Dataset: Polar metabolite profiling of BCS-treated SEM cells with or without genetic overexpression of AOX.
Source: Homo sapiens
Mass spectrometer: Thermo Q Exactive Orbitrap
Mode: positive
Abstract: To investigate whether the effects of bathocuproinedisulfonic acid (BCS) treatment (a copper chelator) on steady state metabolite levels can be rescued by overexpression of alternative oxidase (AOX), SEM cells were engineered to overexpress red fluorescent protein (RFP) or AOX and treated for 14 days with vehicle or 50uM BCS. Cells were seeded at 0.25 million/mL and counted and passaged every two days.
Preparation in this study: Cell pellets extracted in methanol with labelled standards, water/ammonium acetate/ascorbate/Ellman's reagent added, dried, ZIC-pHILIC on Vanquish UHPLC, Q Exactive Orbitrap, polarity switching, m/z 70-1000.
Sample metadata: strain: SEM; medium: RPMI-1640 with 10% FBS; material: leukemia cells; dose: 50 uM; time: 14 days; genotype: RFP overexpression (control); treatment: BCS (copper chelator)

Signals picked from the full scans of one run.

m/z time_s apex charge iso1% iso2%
279.092 521 5.9e4 - - -
461.357 521 5.7e4 - - -
115.075 521 5.5e4 - - -
176.139 521 4.9e4 - - -
179.063 521 4.3e4 - - -
157.085 521 4.1e4 - - -
177.054 521 4.0e4 - - -
88.112 522 5.6e5 - - -
196.063 522 1.7e5 - - -
328.112 522 1.3e5 - - -
211.018 522 1.0e5 - - -
293.009 522 8.0e4 - - -
143.154 522 7.0e4 - - -
162.997 522 6.5e4 - - -
293.174 522 5.5e4 - - -
513.123 522 5.5e4 - - -
308.278 522 4.7e4 - - -
292.072 522 4.4e4 - - -
132.070 524 3.5e5 - - -
132.057 524 1.2e5 - - -
401.212 524 1.0e5 - - -
295.210 524 7.9e4 - - -
198.148 524 6.6e4 - - -
207.159 524 5.4e4 - - -
164.143 524 5.2e4 - - -
174.992 524 4.5e4 - - -
202.143 524 3.9e4 - - -
167.154 524 3.9e4 - - -
371.040 525 2.8e5 - - -
366.130 525 1.6e5 - - -
343.151 525 1.5e5 - - -
375.196 525 1.4e5 - - -
210.042 525 8.6e4 - - -
115.094 525 7.6e4 - - -
261.241 525 6.0e4 - - -
138.066 525 5.8e4 - - -
317.180 525 5.4e4 - - -
388.252 525 4.1e4 - - -
172.141 525 4.0e4 - - -
176.091 527 5.1e5 - - -
133.062 527 3.2e5 - - -
184.180 527 9.1e4 - - -
139.018 527 7.6e4 - - -
665.161 527 7.4e4 - - -
123.080 527 7.1e4 - - -
159.112 527 6.5e4 - - -
156.101 527 6.0e4 - - -
87.044 527 6.0e4 - - -
147.091 527 5.9e4 - - -
199.132 527 5.6e4 - - -
146.117 527 5.5e4 - - -
185.164 527 5.5e4 - - -
326.252 527 5.0e4 - - -
457.302 527 4.8e4 - - -
517.383 527 4.3e4 - - -
193.158 527 4.0e4 - - -
124.999 528 2.8e5 - - -
98.984 528 1.5e5 - - -
358.070 528 1.5e5 - - -
332.145 528 1.4e5 - - -
155.106 528 1.4e5 - - -
377.047 528 1.3e5 - - -
290.134 528 1.2e5 - - -
434.332 528 1.1e5 - - -
120.044 528 7.1e4 - - -
304.247 528 6.8e4 - - -
211.132 528 6.1e4 - - -
279.179 528 6.0e4 - - -
685.195 528 6.0e4 - - -
178.159 528 5.7e4 - - -
73.065 528 5.7e4 - - -
133.082 528 4.9e4 - - -
300.200 528 4.7e4 - - -
178.107 528 4.2e4 - - -
227.127 528 4.1e4 - - -
159.157 528 4.0e4 - - -
128.143 530 4.2e5 - - -
133.073 530 3.3e5 - - -
296.064 530 1.0e5 - - -
687.138 530 8.9e4 - - -
86.096 530 7.8e4 - - -
158.165 530 7.4e4 - - -
110.289 530 6.1e4 - - -
214.180 530 5.8e4 - - -
462.145 530 5.0e4 - - -
416.222 530 4.5e4 - - -
175.072 531 4.1e5 1 12 -
362.082 531 2.5e5 - - -
135.095 531 2.0e5 - - -
284.105 531 1.8e5 - - -
414.060 531 1.2e5 - - -
176.080 531 9.2e4 - - -
97.991 531 8.9e4 - - -
114.066 531 8.6e4 - - -
209.153 531 8.4e4 - - -
229.117 531 8.1e4 - - -
188.128 531 6.5e4 - - -
173.164 531 4.5e4 - - -
177.112 531 4.0e4 - - -
294.108 533 3.2e5 - - -
688.106 533 2.4e5 - - -
141.138 533 8.5e4 - - -
175.090 533 5.8e4 - - -
647.453 533 5.7e4 - - -
95.060 533 5.6e4 - - -
184.073 534 5.1e5 - - -
124.999 534 5.0e5 - - -
259.107 534 3.4e5 - - -
441.129 534 2.3e5 - - -
86.096 534 1.7e5 - - -
309.128 534 1.3e5 - - -
89.059 534 1.2e5 - - -
71.073 534 1.2e5 - - -
297.056 536 3.8e5 - - -
214.032 536 3.6e5 - - -
164.091 536 3.4e5 - - -
83.060 536 2.7e5 - - -
98.984 536 2.1e5 - - -
430.106 536 2.1e5 - - -
416.058 536 1.6e5 - - -
230.095 536 1.6e5 - - -
633.062 536 1.4e5 - - -
115.123 536 1.3e5 - - -
330.007 536 1.1e5 - - -
488.233 536 1.1e5 - - -
384.075 536 1.0e5 - - -
758.211 536 9.6e4 - - -
190.034 537 4.8e5 - - -
293.097 537 4.6e5 - - -
398.030 537 4.3e5 1 39 -
173.055 537 3.8e5 - - -
143.056 537 3.3e5 - - -
273.018 537 2.4e5 - - -
400.014 537 2.1e5 - - -
214.995 537 2.1e5 - - -
84.042 537 2.0e5 - - -
322.075 537 1.9e5 - - -
266.086 537 1.8e5 - - -
101.016 537 1.5e5 - - -
277.102 537 1.4e5 - - -
319.062 537 1.3e5 - - -
164.055 537 1.1e5 - - -
74.013 537 1.1e5 - - -
207.047 537 1.0e5 - - -
157.073 537 9.8e4 - - -
83.270 537 9.2e4 - - -
465.013 537 9.1e4 - - -
151.111 537 6.8e4 - - -
523.046 539 5.3e5 - - -
773.068 539 4.7e5 1 36 35
156.029 539 4.4e5 - - -
208.045 539 3.0e5 - - -
263.075 539 2.8e5 - - -
751.084 539 2.1e5 - - -
362.019 539 2.0e5 - - -
270.053 539 1.9e5 - - -
568.054 539 1.9e5 - - -
176.055 539 1.9e5 - - -
168.011 539 1.8e5 - - -
284.096 539 1.7e5 - - -
128.034 539 1.7e5 - - -
405.207 539 1.5e5 - - -
227.102 539 1.4e5 - - -
449.035 539 1.2e5 - - -
449.048 539 1.1e5 - - -
366.064 539 1.0e5 - - -
207.061 539 1.0e5 - - -
456.059 539 8.5e4 - - -
256.175 539 8.2e4 - - -
626.074 540 4.9e5 - - -
387.034 540 4.7e5 2 32 -
376.049 540 3.9e5 - - -
108.011 540 3.3e5 - - -
351.054 540 3.2e5 - - -
200.024 540 3.1e5 - - -
275.087 540 2.5e5 - - -
389.010 540 2.5e5 - - -
177.033 540 2.2e5 - - -
736.095 540 2.1e5 - - -
293.040 540 2.0e5 - - -
476.068 540 2.0e5 - - -
240.047 540 1.8e5 - - -
861.104 540 1.6e5 - - -
215.066 540 1.5e5 - - -
222.096 540 1.5e5 - - -
245.065 540 1.4e5 - - -
143.048 540 1.4e5 - - -
270.009 540 1.3e5 - - -
260.075 540 8.8e4 - - -
118.050 540 8.6e4 - - -
324.527 540 8.5e4 - - -
101.071 542 5.0e5 - - -
167.048 542 4.0e5 - - -
206.065 542 3.4e5 - - -
72.080 542 3.1e5 - - -
611.080 542 2.8e5 - - -
218.065 542 2.3e5 - - -
127.021 542 2.0e5 - - -
272.042 542 2.0e5 - - -
237.107 542 1.8e5 - - -
